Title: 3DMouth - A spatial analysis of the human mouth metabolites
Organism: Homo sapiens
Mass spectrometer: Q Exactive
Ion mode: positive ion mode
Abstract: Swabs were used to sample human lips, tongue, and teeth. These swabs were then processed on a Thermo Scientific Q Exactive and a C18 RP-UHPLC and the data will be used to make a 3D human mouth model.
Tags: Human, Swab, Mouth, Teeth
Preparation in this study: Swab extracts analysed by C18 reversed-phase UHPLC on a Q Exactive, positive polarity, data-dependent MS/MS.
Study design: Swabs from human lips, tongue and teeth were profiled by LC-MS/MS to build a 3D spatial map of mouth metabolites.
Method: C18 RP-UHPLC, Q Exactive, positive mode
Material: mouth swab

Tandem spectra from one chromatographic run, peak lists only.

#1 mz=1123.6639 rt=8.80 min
1123.664 100
1117.743 1
1038.577 1
1037.570 1
946.534 6
945.527 10
859.438 1
772.504 5
771.486 11
753.491 5
420.203 1
348.186 4
271.155 2
225.046 2
177.114 1
155.072 2
147.104 10
147.049 1
133.087 3
104.080 1
103.076 52
95.017 2
89.061 6
87.045 1

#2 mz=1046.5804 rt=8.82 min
385.117 4
300.061 4
299.061 17
255.089 2
251.113 3
237.079 4
225.043 4
207.090 3
191.073 2
181.071 4
167.055 4
147.101 26
147.049 6
133.086 2
104.079 5
103.076 100
95.016 3
89.060 5
87.045 3

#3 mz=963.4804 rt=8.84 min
963.479 100
299.066 1
285.012 1
227.025 1
225.042 1
195.054 1
147.101 5
147.047 1
133.088 1
117.092 1
104.080 2
103.076 23
95.017 1
91.059 1
89.061 2
87.045 1

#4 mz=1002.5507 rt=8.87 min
385.116 3
300.062 3
299.061 15
255.090 2
251.112 2
237.079 5
225.046 4
207.086 3
181.071 5
167.055 4
147.101 22
147.047 5
133.086 2
117.091 2
115.077 2
104.080 5
103.076 100
95.016 3
91.058 2
89.061 4
87.045 2

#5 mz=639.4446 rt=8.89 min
639.444 17
360.207 20
359.204 100
103.076 5

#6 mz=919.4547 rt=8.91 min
919.454 100
447.347 1
285.008 1
225.043 2
191.073 1
148.105 1
147.101 7
147.047 2
133.086 2
117.091 1
115.076 1
104.079 2
103.076 30
95.016 2
91.058 1
89.060 3
87.044 1
85.076 1

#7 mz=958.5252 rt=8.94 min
385.116 4
300.062 3
299.061 15
251.112 2
237.079 3
225.042 4
207.087 3
181.071 4
167.055 4
147.101 22
147.047 4
133.088 2
104.079 5
103.076 100
95.016 3
91.058 2
89.060 5
87.045 2

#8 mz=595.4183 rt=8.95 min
595.418 18
316.181 17
315.177 100
103.076 3

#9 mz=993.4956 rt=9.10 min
993.490 100
711.425 2
447.355 2
299.066 1
225.046 2
191.075 1
169.036 1
147.103 10
147.047 3
133.088 4
104.079 2
103.076 47
95.017 3
91.058 2
89.060 5
87.045 2

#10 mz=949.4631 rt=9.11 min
949.464 100
882.461 1
668.389 2
667.387 4
447.352 1
299.066 1
225.046 1
191.076 1
167.057 1
147.103 4
147.049 1
145.070 1
133.088 1
117.093 1
104.080 1
103.076 19
95.016 1
91.059 1
89.060 3
87.045 1

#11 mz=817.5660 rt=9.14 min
817.562 19
537.314 3
536.312 29
535.308 100
477.266 3
147.101 4
103.076 17

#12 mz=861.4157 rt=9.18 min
861.414 100
580.338 2
579.334 8
225.043 1
191.073 1
167.055 1
147.101 4
147.047 2
133.086 1
104.079 2
103.076 17
95.016 1
91.058 1
89.060 2
87.044 1

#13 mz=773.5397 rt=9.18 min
773.537 16
493.287 3
492.285 27
491.282 100
433.239 2
103.076 8

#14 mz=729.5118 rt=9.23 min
729.511 18
449.261 2
448.259 24
447.256 100
103.076 8

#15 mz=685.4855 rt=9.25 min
685.485 19
405.235 2
404.233 21
403.230 100
103.076 5

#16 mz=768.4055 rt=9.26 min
768.403 4
369.121 2
311.097 5
300.062 3
299.061 13
255.089 3
251.112 3
237.079 6
235.099 2
225.042 4
207.087 4
195.050 2
191.073 4
181.071 3
167.055 11
159.101 4
149.045 3
147.101 29
147.047 8
133.086 3
117.091 2
115.075 3
104.079 5
103.076 100
95.016 2
89.060 4
87.044 2

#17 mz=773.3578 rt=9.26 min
773.360 100
492.285 3
491.282 11
299.060 1
225.042 1
191.073 1
147.101 4
147.047 2
133.086 1
104.079 1
103.076 15
95.016 1
91.058 1
89.060 2
87.044 1

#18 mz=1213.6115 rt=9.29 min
1213.603 100
225.045 1
147.103 12
147.049 3
133.087 2
104.079 5
103.076 58
95.017 3
89.061 4

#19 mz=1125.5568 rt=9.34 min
1125.551 100
447.352 1
309.284 1
255.232 2
148.107 1
147.101 8
147.049 1
133.088 1
104.079 3
103.076 32
95.017 1
91.059 1
89.060 3
87.045 1

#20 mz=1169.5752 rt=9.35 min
1169.577 100
299.064 2
225.045 2
147.103 12
147.049 3
133.087 2
117.092 1
112.088 1
104.080 4
103.076 56
95.017 3
91.058 1
89.061 4
87.045 2

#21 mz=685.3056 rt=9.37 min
685.307 100
404.233 3
403.230 15
403.179 1
359.036 1
299.066 1
225.046 1
195.053 1
191.076 1
147.101 4
147.047 2
145.070 1
133.088 2
104.080 1
103.076 18
95.016 2
91.059 1
89.060 3
87.045 1

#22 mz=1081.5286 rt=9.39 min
1081.524 100
447.353 1
299.065 1
237.082 1
225.046 1
195.052 1
147.101 7
147.049 2
133.087 1
117.092 1
104.080 2
103.076 32
95.016 2
91.059 1
89.060 3
87.045 1

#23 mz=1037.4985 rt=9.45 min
1037.499 100
299.063 1
225.043 1
177.112 1
148.105 1
147.101 9
147.047 2
145.068 1
133.086 2
117.091 1
104.079 4
103.076 42
95.016 2
91.058 1
89.060 4
87.045 1
85.076 1

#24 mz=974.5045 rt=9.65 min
974.498 3
447.346 2
355.069 3
300.062 2
299.061 10
285.009 3
240.095 3
239.095 17
237.083 3
225.043 4
221.088 3
195.050 3
191.073 4
167.055 7
159.101 3
149.047 2
147.101 27
147.047 9
133.086 5
117.091 4
115.075 4
104.080 4
103.076 100
95.016 3
91.058 5
89.060 10
87.045 4

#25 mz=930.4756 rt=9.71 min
930.475 4
355.069 3
311.097 2
300.062 2
299.061 10
285.009 3
240.095 3
239.095 17
237.079 3
225.042 4
221.084 3
195.050 3
191.073 5
167.055 7
159.101 3
147.101 24
147.047 10
133.086 4
117.091 3
115.075 3
104.079 4
103.076 100
95.016 4
91.058 6
89.060 7
87.044 4

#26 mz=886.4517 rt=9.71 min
886.449 4
447.346 2
355.070 2
311.097 2
300.062 2
299.061 10
285.009 3
240.095 3
239.095 15
237.079 5
235.099 2
225.043 4
221.084 3
195.050 3
191.073 4
181.071 2
167.055 7
159.101 3
147.101 23
147.047 10
133.086 3
117.091 3
115.076 4
104.079 5
103.076 100
95.016 4
91.058 5
89.060 6
87.044 3

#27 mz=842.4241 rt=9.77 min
842.422 3
447.347 2
311.097 3
300.061 2
299.061 9
285.008 2
240.095 2
239.095 12
237.079 5
225.042 4
221.084 2
207.086 3
195.050 2
191.073 4
181.071 3
167.055 6
159.101 3
147.101 26
147.047 8
133.086 2
115.075 3
104.079 4
103.076 100
95.016 3
91.058 4
89.060 5
87.044 3

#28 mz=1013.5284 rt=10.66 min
447.355 2
363.204 2
359.035 3
299.067 4
285.013 3
227.025 2
225.043 6
195.053 2
167.058 3
147.101 18
147.047 6
145.070 2
133.088 5
117.092 2
104.079 5
103.076 100
95.016 6
91.059 4
89.060 10
87.045 3

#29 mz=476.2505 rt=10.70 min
434.218 19
433.206 50
393.202 4
389.187 17
261.135 4
217.107 27
194.205 4
173.083 17
155.070 100
138.066 4
129.056 5
127.077 4
111.045 6
102.059 3
90.978 4
85.077 3

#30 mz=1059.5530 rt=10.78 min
1046.535 3
1040.021 2
1028.725 2
1020.032 2
451.260 5
407.229 5
363.202 4
319.176 3
225.046 3
147.104 15
147.049 3
133.087 5
104.080 2
103.077 100
95.017 3
89.061 7
87.045 3

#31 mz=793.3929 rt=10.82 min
788.425 6
782.917 8
782.228 7
778.996 8
767.185 10
758.875 17
758.630 10
758.387 8
740.566 8
725.098 8
436.055 7
385.897 13
319.177 9
317.908 28
289.960 6
249.920 33
226.955 79
216.925 12
158.966 43
158.953 9
104.079 6
103.076 100
90.978 57
80.949 7

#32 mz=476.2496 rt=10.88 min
446.104 7
433.215 30
297.731 7
261.136 6
217.110 24
173.083 14
158.966 8
155.070 100
133.087 10
125.093 6
111.045 12
90.978 39
90.973 6
89.061 6

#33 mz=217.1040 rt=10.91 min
199.099 3
176.955 7
175.100 6
174.086 4
173.081 33
171.950 16
156.076 4
155.072 43
154.940 3
153.937 100
151.941 9
149.084 3
135.926 30
129.056 8
127.077 3
116.973 4
111.044 20
110.073 4
101.060 6
94.901 4
90.978 4
89.061 3
83.050 7
82.945 6
80.949 11

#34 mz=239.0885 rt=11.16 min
235.965 9
235.882 6
234.961 58
234.885 4
230.912 3
229.908 12
216.950 26
211.923 4
210.921 57
206.891 6
203.884 3
195.124 3
192.911 26
178.974 4
174.902 4
163.076 3
155.975 25
141.960 4
135.971 3
133.087 7
131.975 4
120.982 15
113.965 7
109.102 3
107.041 3
102.971 24
95.086 4
89.061 18
84.960 100
83.087 3
81.071 4

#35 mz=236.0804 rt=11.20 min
236.080 50
231.937 17
229.077 2
228.910 3
219.934 12
214.927 7
214.085 12
213.922 100
206.980 2
203.941 20
201.923 26
193.099 2
185.929 3
183.912 19
181.064 2
181.040 2
177.056 2
173.083 3
172.979 3
169.933 16
163.030 14
159.035 3
156.075 4
155.976 3
155.070 32
133.976 3
131.976 2
119.002 3
117.999 6
115.966 8
113.965 8
111.045 3
99.988 4
84.960 13
83.087 2
83.050 2

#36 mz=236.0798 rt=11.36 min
231.933 18
226.894 8
219.933 12
214.923 9
214.897 2
213.922 100
212.946 2
208.885 2
203.938 21
201.922 24
185.929 4
183.912 16
169.935 15
163.030 5
155.070 10
133.976 4
131.975 2
115.965 5
113.965 9
90.978 2
84.961 6
